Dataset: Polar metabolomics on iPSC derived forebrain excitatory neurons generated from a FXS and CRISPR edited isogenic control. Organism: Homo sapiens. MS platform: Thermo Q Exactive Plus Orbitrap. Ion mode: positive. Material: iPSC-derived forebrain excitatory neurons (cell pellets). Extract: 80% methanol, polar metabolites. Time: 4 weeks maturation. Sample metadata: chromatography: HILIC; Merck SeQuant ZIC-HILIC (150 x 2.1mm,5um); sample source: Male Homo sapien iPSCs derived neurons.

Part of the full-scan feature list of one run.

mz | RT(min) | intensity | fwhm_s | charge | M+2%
206.055 | 12.35 | 1.9e4 | 17 | - | -
162.091 | 12.35 | 1.7e4 | 10 | - | -
122.006 | 12.37 | 3.5e4 | 48 | - | -
236.995 | 12.37 | 3.1e4 | 58 | - | -
382.853 | 12.37 | 2.1e4 | 29 | - | -
201.973 | 12.39 | 8.8e4 | 77 | - | -
199.015 | 12.39 | 2.5e4 | 100 | - | -
180.138 | 12.39 | 2.2e4 | 13 | - | -
278.910 | 12.39 | 2.1e4 | 15 | - | -
180.904 | 12.39 | 2.1e4 | 15 | - | -
196.133 | 12.39 | 1.9e4 | 25 | - | -
164.107 | 12.39 | 1.9e4 | 28 | - | -
95.061 | 12.42 | 4.0e5 | 7 | - | -
325.160 | 12.42 | 5.7e4 | 20 | - | -
340.267 | 12.42 | 3.1e4 | 44 | - | -
241.179 | 12.42 | 2.6e4 | 39 | - | -
176.924 | 12.42 | 2.4e4 | 33 | - | -
164.930 | 12.44 | 1.9e5 | 83 | - | -
319.898 | 12.44 | 5.1e4 | 62 | - | -
281.939 | 12.44 | 5.0e4 | 81 | - | -
198.906 | 12.44 | 3.2e4 | 33 | - | -
192.102 | 12.44 | 2.8e4 | 13 | - | -
198.124 | 12.44 | 2.6e4 | 20 | - | -
162.929 | 12.44 | 2.0e4 | 12 | - | -
118.099 | 12.44 | 2.0e4 | 6 | - | -
84.081 | 12.47 | 2.5e5 | 7 | - | -
303.921 | 12.47 | 5.4e4 | 64 | - | -
487.213 | 12.47 | 3.9e4 | 13 | - | -
181.097 | 12.47 | 2.3e4 | 29 | - | -
155.107 | 12.47 | 2.1e4 | 20 | - | -
96.958 | 12.49 | 3.2e4 | 33 | - | -
132.077 | 12.52 | 2.9e4 | 12 | - | -
75.103 | 12.52 | 2.1e4 | 16 | - | -
120.091 | 12.54 | 4.8e4 | 42 | - | -
237.955 | 12.54 | 3.5e4 | 19 | - | -
153.091 | 12.54 | 2.6e4 | 7 | - | -
122.060 | 12.54 | 2.0e4 | 15 | - | -
95.061 | 12.56 | 4.2e5 | 9 | - | -
112.112 | 12.56 | 2.8e4 | 57 | - | -
131.082 | 12.56 | 2.4e4 | 17 | - | -
100.112 | 12.59 | 4.2e5 | 9 | - | -
167.154 | 12.59 | 1.2e5 | 235 | - | -
128.144 | 12.59 | 3.0e4 | 62 | - | -
88.078 | 12.59 | 1.9e4 | 15 | - | -
118.082 | 12.61 | 6.9e4 | 25 | - | -
82.066 | 12.61 | 3.7e4 | 126 | - | -
208.170 | 12.61 | 2.9e4 | 167 | - | -
203.184 | 12.61 | 2.5e4 | 45 | - | -
187.108 | 12.61 | 2.4e4 | 118 | - | -
387.017 | 12.61 | 2.2e4 | 16 | - | -
167.081 | 12.61 | 2.2e4 | 29 | - | -
106.052 | 12.61 | 1.8e4 | 15 | - | -
124.041 | 12.64 | 9.6e4 | 26 | - | -
169.094 | 12.64 | 9.5e4 | 28 | - | -
265.139 | 12.64 | 4.9e4 | 23 | - | -
148.110 | 12.64 | 3.3e4 | 17 | - | -
104.037 | 12.64 | 2.3e4 | 19 | - | -
358.200 | 12.66 | 1.2e5 | 19 | - | -
464.018 | 12.66 | 7.3e4 | 17 | - | -
358.233 | 12.66 | 3.1e4 | 199 | - | -
267.059 | 12.66 | 2.8e4 | 28 | - | -
283.036 | 12.66 | 2.4e4 | 10 | - | -
126.128 | 12.66 | 2.1e4 | 12 | - | -
236.128 | 12.66 | 2.0e4 | 15 | - | -
195.138 | 12.66 | 2.0e4 | 16 | - | -
129.102 | 12.68 | 2.0e5 | 13 | - | -
160.076 | 12.68 | 4.8e4 | 33 | - | -
458.001 | 12.68 | 4.1e4 | 15 | - | -
146.118 | 12.68 | 2.6e4 | 48 | - | -
191.103 | 12.71 | 2.0e5 | 19 | - | -
366.040 | 12.71 | 2.0e5 | 16 | 1 | -
286.056 | 12.71 | 1.8e5 | 12 | - | -
555.146 | 12.71 | 1.7e5 | 12 | 1 | -
665.128 | 12.71 | 1.6e5 | 9 | 1 | -
250.051 | 12.71 | 1.2e5 | 38 | - | -
360.032 | 12.71 | 1.1e5 | 12 | - | -
194.045 | 12.71 | 9.9e4 | 12 | - | -
468.182 | 12.71 | 7.2e4 | 9 | - | -
687.110 | 12.71 | 7.1e4 | 10 | - | -
486.000 | 12.71 | 4.1e4 | 16 | - | -
388.022 | 12.71 | 4.0e4 | 12 | - | -
407.054 | 12.71 | 2.6e4 | 12 | - | -
326.280 | 12.71 | 2.5e4 | 83 | - | -
149.071 | 12.71 | 2.4e4 | 36 | - | -
276.071 | 12.73 | 1.9e5 | 13 | - | -
138.074 | 12.73 | 1.8e5 | 13 | - | -
258.061 | 12.73 | 1.1e5 | 13 | - | -
212.055 | 12.73 | 7.8e4 | 13 | - | -
385.073 | 12.73 | 5.5e4 | 13 | - | -
267.173 | 12.73 | 3.4e4 | 17 | - | -
365.105 | 12.73 | 3.3e4 | 74 | - | -
149.013 | 12.73 | 2.9e4 | 16 | - | -
212.109 | 12.73 | 2.3e4 | 22 | - | -
160.116 | 12.73 | 2.2e4 | 26 | - | -
212.106 | 12.76 | 8.2e4 | 230 | - | -
401.050 | 12.76 | 4.9e4 | 16 | - | -
226.086 | 12.76 | 2.8e4 | 26 | - | -
98.985 | 12.76 | 2.4e4 | 22 | - | -
117.139 | 12.76 | 2.4e4 | 23 | - | -
203.107 | 12.76 | 2.2e4 | 12 | - | -
198.080 | 12.76 | 2.2e4 | 17 | - | -
226.180 | 12.76 | 1.8e4 | 15 | - | -
228.196 | 12.76 | 1.7e4 | 20 | - | -
100.112 | 12.78 | 4.0e5 | 9 | - | -
212.084 | 12.78 | 7.5e4 | 20 | - | -
191.077 | 12.78 | 6.8e4 | 29 | - | -
240.050 | 12.78 | 4.2e4 | 10 | - | -
156.150 | 12.78 | 3.1e4 | 71 | - | -
238.144 | 12.78 | 2.8e4 | 100 | - | -
236.073 | 12.78 | 1.9e4 | 10 | - | -
442.023 | 12.81 | 3.4e4 | 13 | - | -
220.169 | 12.81 | 3.0e4 | 30 | - | -
134.081 | 12.81 | 2.9e4 | 25 | - | -
172.146 | 12.81 | 2.7e4 | 38 | - | -
106.052 | 12.81 | 2.2e4 | 19 | - | -
95.061 | 12.83 | 3.9e5 | 15 | - | -
212.085 | 12.83 | 7.3e4 | 81 | - | -
289.053 | 12.83 | 3.3e4 | 29 | - | -
118.074 | 12.83 | 2.8e4 | 29 | - | -
289.041 | 12.83 | 2.4e4 | 16 | - | -
278.248 | 12.83 | 2.4e4 | 16 | - | -
143.048 | 12.83 | 2.2e4 | 25 | - | -
177.127 | 12.83 | 1.8e4 | 15 | - | -
235.180 | 12.83 | 1.8e4 | 12 | - | -
115.123 | 12.85 | 2.6e5 | 97 | - | -
118.092 | 12.85 | 5.1e4 | 16 | - | -
168.102 | 12.85 | 3.2e4 | 131 | - | -
286.238 | 12.85 | 2.9e4 | 36 | - | -
398.265 | 12.85 | 2.6e4 | 48 | - | -
254.150 | 12.85 | 2.2e4 | 13 | - | -
357.934 | 12.88 | 3.3e4 | 68 | - | -
148.060 | 12.88 | 2.1e4 | 17 | - | -
139.076 | 12.88 | 2.0e4 | 16 | - | -
205.004 | 12.90 | 3.4e4 | 42 | - | -
170.129 | 12.90 | 2.7e4 | 16 | - | -
238.898 | 12.90 | 2.4e4 | 17 | - | -
221.017 | 12.95 | 3.1e4 | 13 | - | -
149.014 | 12.95 | 2.9e4 | 73 | - | -
297.242 | 12.95 | 2.3e4 | 15 | - | -
124.938 | 12.95 | 2.2e4 | 22 | - | -
340.884 | 12.97 | 2.3e4 | 10 | - | -
458.847 | 12.97 | 2.2e4 | 15 | - | -
262.907 | 13.00 | 1.4e5 | 112 | - | -
222.112 | 13.00 | 3.4e4 | 17 | - | -
354.866 | 13.00 | 3.4e4 | 52 | - | -
143.118 | 13.00 | 3.3e4 | 83 | - | -
322.873 | 13.00 | 3.0e4 | 13 | - | -
227.102 | 13.00 | 2.6e4 | 13 | - | -
238.180 | 13.00 | 2.4e4 | 13 | - | -
237.954 | 13.00 | 2.1e4 | 17 | - | -
320.218 | 13.00 | 2.1e4 | 15 | - | -
228.171 | 13.00 | 2.0e4 | 28 | - | -
118.082 | 13.02 | 6.8e4 | 30 | - | -
74.103 | 13.02 | 4.7e4 | 15 | - | -
118.099 | 13.02 | 2.7e4 | 22 | - | -
155.107 | 13.02 | 1.8e4 | 14 | - | -
236.995 | 13.05 | 2.9e4 | 20 | - | -
259.957 | 13.05 | 2.6e4 | 39 | - | -
152.057 | 13.05 | 2.1e4 | 9 | - | -
126.103 | 13.05 | 2.1e4 | 44 | - | -
100.112 | 13.07 | 4.5e5 | 29 | - | -
300.891 | 13.07 | 4.9e4 | 94 | - | -
183.975 | 13.07 | 4.5e4 | 100 | - | -
73.085 | 13.07 | 2.8e4 | 167 | - | -
240.170 | 13.07 | 2.7e4 | 28 | - | -
137.082 | 13.07 | 2.6e4 | 26 | - | -
118.069 | 13.07 | 2.5e4 | 16 | - | -
373.911 | 13.07 | 2.3e4 | 29 | - | -
171.117 | 13.07 | 1.8e4 | 13 | - | -
96.081 | 13.10 | 2.6e5 | 112 | - | -
379.915 | 13.10 | 4.1e4 | 90 | - | -
380.858 | 13.10 | 3.6e4 | 26 | - | -
120.056 | 13.10 | 2.6e4 | 9 | - | -
180.138 | 13.10 | 2.5e4 | 19 | - | -
183.113 | 13.10 | 2.1e4 | 16 | - | -
382.865 | 13.12 | 4.2e4 | 102 | - | -
182.085 | 13.12 | 2.8e4 | 32 | - | -
138.103 | 13.12 | 2.4e4 | 20 | - | -
242.175 | 13.12 | 2.3e4 | 52 | - | -
122.060 | 13.12 | 2.0e4 | 16 | - | -
153.091 | 13.14 | 2.4e4 | 17 | - | -
131.082 | 13.14 | 2.4e4 | 26 | - | -
164.107 | 13.14 | 2.3e4 | 28 | - | -
233.915 | 13.17 | 5.8e4 | 83 | - | -
175.096 | 13.17 | 4.4e4 | 19 | - | -
118.093 | 13.17 | 2.9e4 | 7 | - | -
188.107 | 13.17 | 2.5e4 | 17 | - | -
129.139 | 13.17 | 2.4e4 | 42 | - | -
153.066 | 13.17 | 2.4e4 | 25 | - | -
184.133 | 13.17 | 2.3e4 | 19 | - | -
257.930 | 13.17 | 2.1e4 | 19 | - | -
175.108 | 13.19 | 7.1e4 | 29 | - | -
175.104 | 13.19 | 3.0e4 | 14 | - | -
183.102 | 13.19 | 2.5e4 | 19 | - | -
175.134 | 13.19 | 2.3e4 | 12 | - | -
97.085 | 13.19 | 2.2e4 | 9 | - | -
209.165 | 13.19 | 2.2e4 | 16 | - | -
188.130 | 13.19 | 2.1e4 | 7 | - | -
95.061 | 13.22 | 4.1e5 | 16 | - | -
130.098 | 13.22 | 2.9e5 | 28 | - | -
